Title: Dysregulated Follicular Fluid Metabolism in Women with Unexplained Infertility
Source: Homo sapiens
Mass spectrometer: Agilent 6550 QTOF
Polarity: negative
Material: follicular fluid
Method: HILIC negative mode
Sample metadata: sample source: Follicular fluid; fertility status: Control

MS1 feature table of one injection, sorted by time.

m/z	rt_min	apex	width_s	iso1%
236.9846	6.74	4.3e2	24	-
207.0339	6.79	2.1e3	75	-
353.1359	6.79	1.9e3	65	-
190.0098	6.79	1.5e3	204	-
154.8634	6.79	1.5e3	50	-
196.8054	6.79	1.4e3	45	-
176.8313	6.79	1.2e3	41	-
132.8960	6.79	1.1e3	47	-
258.9144	6.79	8.0e2	37	-
179.8355	6.79	7.0e2	45	-
177.8987	6.79	6.5e2	52	-
201.1194	6.79	5.9e2	13	-
187.0180	6.79	5.9e2	25	-
830.5739	6.79	5.1e2	43	-
321.0698	6.79	4.4e2	30	-
997.0222	6.79	3.8e2	23	-
767.0181	6.79	3.4e2	39	-
125.0200	6.85	1.7e3	47	-
130.0826	6.85	1.7e3	24	-
198.8026	6.85	1.5e3	50	-
402.1297	6.85	9.5e2	56	-
200.7989	6.85	6.9e2	45	-
186.0712	6.85	5.6e2	34	-
149.9892	6.85	5.1e2	45	-
201.8288	6.85	4.8e2	45	-
340.1979	6.85	4.5e2	23	-
923.0321	6.85	4.3e2	24	-
951.0203	6.85	4.2e2	37	-
853.0178	6.85	4.2e2	23	-
571.4860	6.91	1.8e3	42	46
130.9938	6.91	1.7e3	75	-
293.1703	6.91	1.6e3	53	-
147.0249	6.91	1.5e3	110	-
393.2679	6.91	1.3e3	35	-
254.0380	6.91	1.2e3	98	-
304.0539	6.91	9.2e2	37	-
156.8608	6.91	9.1e2	50	-
238.0451	6.91	9.0e2	41	-
138.0156	6.91	8.7e2	34	-
165.0147	6.91	8.4e2	55	-
233.9975	6.91	8.4e2	46	-
414.1365	6.91	7.3e2	20	-
297.0208	6.91	5.8e2	37	-
361.0889	6.91	5.8e2	16	-
404.1359	6.91	5.6e2	26	-
941.0214	6.91	5.3e2	30	-
116.9933	6.91	5.2e2	50	-
372.8992	6.91	4.6e2	47	-
634.0611	6.91	4.3e2	24	-
723.0036	6.91	4.3e2	34	-
775.0037	6.91	4.2e2	25	-
243.8749	6.91	4.2e2	39	-
791.0104	6.91	4.2e2	28	-
253.0139	6.96	1.4e3	23	-
288.0602	6.96	1.3e3	37	-
389.1084	6.96	8.9e2	41	-
329.0853	6.96	8.1e2	50	-
208.9071	6.96	8.0e2	52	-
145.0104	6.96	7.3e2	54	-
134.0432	6.96	7.1e2	42	-
436.0619	6.96	6.9e2	58	-
232.0563	6.96	6.0e2	37	-
365.2372	6.96	5.3e2	26	-
154.9426	6.96	5.2e2	30	-
731.0020	6.96	5.2e2	23	-
803.0203	6.96	4.7e2	26	-
353.1899	6.96	4.1e2	34	-
817.0107	6.96	3.8e2	21	-
331.1014	7.03	1.7e3	41	-
341.1002	7.03	1.6e3	16	-
709.0717	7.03	9.7e2	34	-
249.9683	7.03	9.1e2	57	-
161.8377	7.03	7.2e2	52	-
430.1278	7.03	6.6e2	37	-
487.0487	7.03	6.1e2	24	-
357.0817	7.03	5.9e2	16	-
161.0395	7.03	5.7e2	13	-
343.1003	7.03	5.3e2	16	-
290.0548	7.03	5.2e2	26	-
419.0679	7.03	5.1e2	13	-
154.9921	7.03	5.0e2	47	-
433.1660	7.03	4.8e2	20	-
929.0433	7.03	3.9e2	17	-
276.0422	7.08	1.8e3	37	-
599.5158	7.08	1.7e3	52	46
376.0929	7.08	1.3e3	20	-
291.0940	7.08	1.2e3	46	-
359.0947	7.08	1.2e3	33	-
487.1538	7.08	1.1e3	42	-
222.8360	7.08	9.8e2	45	-
390.1157	7.08	9.6e2	23	-
342.0161	7.08	8.5e2	50	-
400.1205	7.08	7.8e2	34	-
137.0254	7.08	7.4e2	42	-
261.8065	7.08	7.2e2	50	-
255.2260	7.08	5.9e2	37	-
296.0731	7.08	5.8e2	31	-
515.0489	7.08	5.3e2	16	-
711.0954	7.08	4.6e2	23	-
335.1189	7.08	4.4e2	20	-
397.2197	7.08	3.9e2	37	-
116.0676	7.12	1.6e3	18	-
217.8439	7.12	1.1e3	52	-
256.8153	7.12	1.1e3	50	-
253.8191	7.12	1.1e3	45	-
118.0260	7.12	8.7e2	75	-
298.0275	7.12	8.3e2	45	-
168.0253	7.12	7.9e2	45	-
319.0831	7.12	7.5e2	16	-
431.1640	7.12	6.9e2	20	-
196.8711	7.12	5.6e2	41	-
220.0577	7.12	4.8e2	30	-
933.0135	7.12	3.9e2	31	-
231.9253	7.18	7.8e2	141	-
513.1334	7.31	1.2e3	15	-
241.0847	7.33	2.0e3	15	-
207.0740	7.33	1.8e3	15	-
359.0630	7.33	8.6e2	14	-
378.0118	7.33	7.7e2	14	-
479.1745	7.33	5.6e2	8	-
267.0575	7.36	2.0e3	11	-
122.9715	7.36	1.2e3	15	-
735.2537	7.36	9.5e2	15	-
501.1704	7.36	7.4e2	22	-
519.1880	7.36	6.0e2	5	-
235.0690	7.38	1.2e3	15	-
106.9768	7.38	8.3e2	11	-
244.0203	7.38	8.1e2	64	-
306.0694	7.38	8.1e2	11	-
113.0310	7.38	7.4e2	10	-
115.0360	7.38	5.8e2	51	-
131.0419	7.40	1.2e3	14	-
104.0315	7.40	1.0e3	11	-
335.0599	7.40	9.3e2	11	-
487.0562	7.40	5.7e2	22	-
995.3333	7.44	1.0e3	15	-
580.1989	7.44	7.7e2	14	-
297.0382	7.50	1.7e3	31	-
618.2352	7.50	1.7e3	20	-
310.0044	7.55	1.1e3	51	-
113.0091	7.55	4.9e2	15	-
417.1177	7.60	1.0e3	73	-
163.0172	7.60	8.3e2	54	-
189.0609	7.60	7.9e2	13	-
333.0957	7.60	7.1e2	37	-
530.1960	7.60	6.8e2	62	-
502.1985	7.60	5.1e2	31	-
573.2354	7.60	4.6e2	25	-
835.0182	7.60	4.4e2	22	-
829.0104	7.60	4.2e2	26	-
975.0262	7.60	3.9e2	27	-
172.0350	7.65	1.2e3	13	-
402.1333	7.65	9.9e2	22	-
423.0714	7.65	6.6e2	20	-
165.0164	7.65	6.2e2	17	-
471.1594	7.65	5.6e2	68	-
171.8262	7.65	5.5e2	27	-
414.1368	7.65	5.1e2	48	-
757.0123	7.65	3.7e2	27	-
422.0466	7.70	1.4e3	19	-
359.0954	7.70	1.4e3	19	-
118.0255	7.70	1.3e3	18	-
121.0252	7.70	1.1e3	29	-
327.0080	7.70	1.1e3	16	-
187.9363	7.70	7.9e2	148	-
362.1295	7.70	7.9e2	51	-
233.9987	7.70	6.7e2	29	-
232.0596	7.70	6.3e2	26	-
361.0914	7.70	5.7e2	20	-
433.1618	7.70	5.7e2	19	-
558.1884	7.70	4.5e2	32	-
935.0358	7.70	3.9e2	19	-
125.0202	7.72	2.1e3	140	-
170.0127	7.72	8.2e2	76	-
431.1643	7.72	8.1e2	32	-
390.1155	7.72	7.5e2	67	-
120.0409	7.72	7.2e2	22	-
151.8693	7.72	6.3e2	53	-
138.0159	7.72	5.8e2	82	-
461.1543	7.72	5.6e2	25	-
198.9492	7.72	5.1e2	23	-
923.0141	7.72	4.9e2	23	-
773.0102	7.72	3.7e2	27	-
599.5162	7.77	1.2e3	88	-
233.9739	7.77	9.1e2	77	-
259.0159	7.77	6.0e2	31	-
510.0559	7.77	6.0e2	34	-
174.0529	7.77	5.5e2	31	-
465.1079	7.77	5.5e2	32	-
334.1355	7.77	4.4e2	16	-
207.0325	7.81	1.4e3	64	-
389.1050	7.81	1.1e3	66	-
169.8283	7.81	9.3e2	69	-
345.2199	7.81	9.0e2	22	-
177.8993	7.81	8.9e2	96	-
601.5143	7.81	6.5e2	101	-
305.0250	7.81	5.3e2	22	-
779.0205	7.81	4.4e2	13	-
859.0091	7.81	3.6e2	22	-
871.0094	7.81	3.6e2	16	-
830.5775	7.81	3.4e2	10	-
256.8150	7.86	1.9e3	79	-
348.0807	7.86	9.0e2	76	-
304.0526	7.86	8.8e2	26	-
261.8855	7.86	8.3e2	121	-
573.4829	7.86	6.7e2	77	-
316.0541	7.86	6.0e2	22	-
289.0617	7.86	4.8e2	16	-
414.1034	7.86	4.8e2	12	-
421.1436	7.86	4.3e2	24	-
953.0372	7.86	4.2e2	18	-
987.0055	7.86	3.7e2	25	-
897.0082	7.86	3.6e2	16	-
258.8123	7.88	1.6e3	80	-
351.0483	7.88	1.2e3	80	-
327.0125	7.88	1.0e3	44	-
397.2199	7.88	8.1e2	37	-
167.8316	7.88	7.5e2	59	-
198.8690	7.88	7.4e2	62	-
337.1967	7.88	5.9e2	85	-
234.9700	7.88	5.8e2	39	-
802.5456	7.88	5.2e2	65	-
469.2090	7.88	4.5e2	28	-
185.8703	7.88	4.2e2	19	-
885.0042	7.88	3.4e2	18	-
195.0295	7.92	1.1e3	40	-
601.3070	7.92	7.0e2	31	-
525.0496	7.92	6.3e2	44	-
375.0909	7.92	5.9e2	68	-
419.0702	7.92	5.6e2	24	-
419.1153	7.92	5.1e2	12	-
332.0649	7.92	4.7e2	12	-
883.0050	7.92	4.5e2	25	-
793.0107	7.92	4.4e2	36	-
801.0186	7.92	4.0e2	37	-
921.0226	7.92	3.9e2	32	-
539.1267	7.97	2.0e3	16	-
155.0599	7.97	1.3e3	44	-
374.0786	7.97	1.3e3	82	-
156.8609	7.97	8.6e2	69	-
541.1264	7.97	8.1e2	9	-
310.9964	7.97	7.0e2	15	-
361.0931	7.97	6.9e2	19	-
307.1059	7.97	5.9e2	22	-
400.9947	7.97	5.7e2	27	-
394.2721	7.97	5.5e2	38	-
432.1253	7.97	5.1e2	50	-
245.0310	7.97	4.7e2	18	-
229.0777	7.97	4.1e2	16	-
749.0150	7.97	3.8e2	17	-
322.0696	8.02	1.3e3	22	-
146.0774	8.02	1.2e3	18	-
144.0344	8.02	8.3e2	43	-
179.8360	8.02	6.4e2	73	-
414.1066	8.02	6.0e2	25	-
573.2639	8.02	5.8e2	38	-
634.0498	8.02	4.9e2	27	-
845.0130	8.02	3.9e2	22	-
176.8312	8.06	2.1e3	62	-
342.0172	8.06	1.2e3	132	-
438.1497	8.06	9.1e2	18	-
186.0715	8.06	8.6e2	62	-
572.4877	8.06	6.8e2	110	-
489.1492	8.06	6.8e2	62	-
254.0718	8.06	6.6e2	19	-
203.8264	8.06	6.2e2	56	-
189.0183	8.06	4.4e2	18	-
178.8298	8.06	4.4e2	27	-
260.9110	8.06	4.4e2	36	-
402.9918	8.06	3.7e2	21	-
210.9685	8.08	9.8e2	73	-
515.0517	8.08	9.7e2	51	-
273.0307	8.08	8.7e2	29	-
260.8099	8.08	7.1e2	51	-
110.0681	8.08	6.4e2	37	-
287.0656	8.08	6.3e2	39	-
465.1135	8.08	4.9e2	11	-
387.0932	8.08	4.7e2	31	-
472.5663	8.08	4.1e2	17	-
525.5624	8.08	4.0e2	19	-
276.9767	8.08	4.0e2	12	-
494.5644	8.08	3.6e2	12	-
186.8679	8.11	1.4e3	83	-
177.0355	8.11	1.2e3	37	-
518.0552	8.11	9.1e2	42	-
300.0317	8.11	7.8e2	31	-
290.0556	8.11	7.3e2	85	-
257.9184	8.11	6.8e2	28	-
134.9715	8.11	5.4e2	60	-
442.5621	8.11	5.4e2	45	-
473.5647	8.11	4.9e2	31	-
879.0231	8.11	4.2e2	32	-
233.0950	8.11	4.2e2	19	-
481.0567	8.11	3.6e2	29	-
710.0873	8.16	1.4e3	174	45
464.2913	8.16	1.0e3	34	-
201.8287	8.16	8.8e2	83	-
217.0231	8.16	7.2e2	70	-
176.9442	8.16	6.2e2	47	-
208.9282	8.16	5.6e2	23	-
263.8827	8.16	5.6e2	82	-
250.0675	8.16	5.4e2	13	-
843.1263	8.16	4.9e2	56	-
827.0204	8.16	4.7e2	22	-
911.0086	8.16	4.0e2	20	-
735.0151	8.16	3.9e2	21	-
871.0286	8.16	3.5e2	20	-
457.1772	8.16	3.5e2	22	-
225.0362	8.16	3.4e2	12	-
249.9681	8.22	1.1e3	103	-
232.0566	8.22	7.6e2	30	-
173.8363	8.22	7.6e2	65	-
208.9073	8.22	6.8e2	72	-
571.4849	8.24	1.6e3	79	-
257.0622	8.24	1.2e3	147	-
177.0169	8.24	9.6e2	18	-
275.0455	8.24	8.9e2	42	-
175.8343	8.24	8.6e2	59	-
442.0617	8.24	8.4e2	45	-
650.0634	8.24	6.5e2	61	-
236.9113	8.24	5.8e2	15	-
371.0971	8.24	5.5e2	24	-
433.1645	8.24	5.4e2	16	-
537.0236	8.24	5.0e2	56	-
502.2016	8.24	4.9e2	16	-
755.1236	8.24	4.4e2	29	-
196.8712	8.25	1.9e3	65	-
145.0570	8.25	1.2e3	19	-
726.0832	8.25	9.7e2	111	-
402.1293	8.25	7.8e2	24	-
421.0875	8.25	7.5e2	42	-
461.1557	8.25	5.6e2	38	-
343.0211	8.25	4.6e2	25	-
475.0821	8.25	4.0e2	28	-
282.0332	8.29	1.4e3	138	-
162.9993	8.29	8.3e2	86	-
155.0418	8.29	7.9e2	16	-
600.5198	8.29	7.2e2	104	-
289.0612	8.29	6.4e2	40	-
473.1658	8.29	5.5e2	25	-
465.2962	8.29	5.3e2	34	-
253.8199	8.34	1.3e3	77	-
419.0650	8.34	7.4e2	31	-
297.1447	8.34	6.9e2	68	-
167.0142	8.34	5.4e2	11	-
724.0691	8.34	5.2e2	51	-
245.0309	8.34	4.2e2	15	-
618.0634	8.40	8.5e2	103	-
430.1301	8.40	7.1e2	104	-
433.0567	8.40	6.7e2	71	-
270.0344	8.40	6.0e2	124	-
233.0978	8.40	5.9e2	29	-
485.1735	8.40	5.0e2	12	-
835.0175	8.40	3.7e2	22	-
222.8362	8.41	1.8e3	67	-
487.0553	8.41	1.2e3	49	48
275.0446	8.41	9.1e2	29	-
391.0891	8.41	7.8e2	48	-
437.0591	8.41	6.5e2	14	-
250.0685	8.41	6.0e2	20	-
335.1181	8.41	5.5e2	53	-
231.0828	8.41	5.4e2	17	-
241.1023	8.41	5.0e2	29	-
171.8264	8.41	4.7e2	34	-
267.1026	8.43	1.8e3	8	-
254.0369	8.43	1.2e3	101	-
195.0278	8.43	1.2e3	42	-
208.9284	8.43	9.8e2	26	-
375.8911	8.43	7.6e2	93	-
650.0577	8.43	7.0e2	47	-
340.1955	8.43	6.1e2	49	-
573.2571	8.43	5.8e2	28	-
382.0900	8.43	5.8e2	11	-
412.1045	8.43	5.6e2	23	-
350.1155	8.43	5.1e2	64	-
572.0608	8.43	3.8e2	22	-
544.1499	8.45	8.9e2	8	-
317.0172	8.45	8.5e2	25	-
261.0493	8.45	8.5e2	57	-
379.0742	8.45	5.8e2	31	-
354.1393	8.45	5.4e2	79	-
135.0258	8.45	5.3e2	15	-
993.0389	8.45	3.5e2	8	-
261.8060	8.48	1.3e3	73	-
518.0494	8.48	7.7e2	21	-
158.9738	8.48	6.0e2	77	-
499.2289	8.48	5.7e2	54	-
399.1038	8.48	5.7e2	39	-
473.5622	8.48	5.7e2	11	-
497.2411	8.48	5.2e2	56	-
261.0825	8.48	4.8e2	21	-
524.5577	8.48	4.6e2	25	-
725.0782	8.48	4.4e2	14	-
469.2107	8.48	4.0e2	16	-
193.0466	8.54	1.1e3	64	-
617.0531	8.54	8.5e2	129	-
525.0540	8.54	6.3e2	30	-
701.1756	8.54	5.5e2	14	-
294.1733	8.54	5.3e2	47	-
112.9819	8.54	5.2e2	55	-
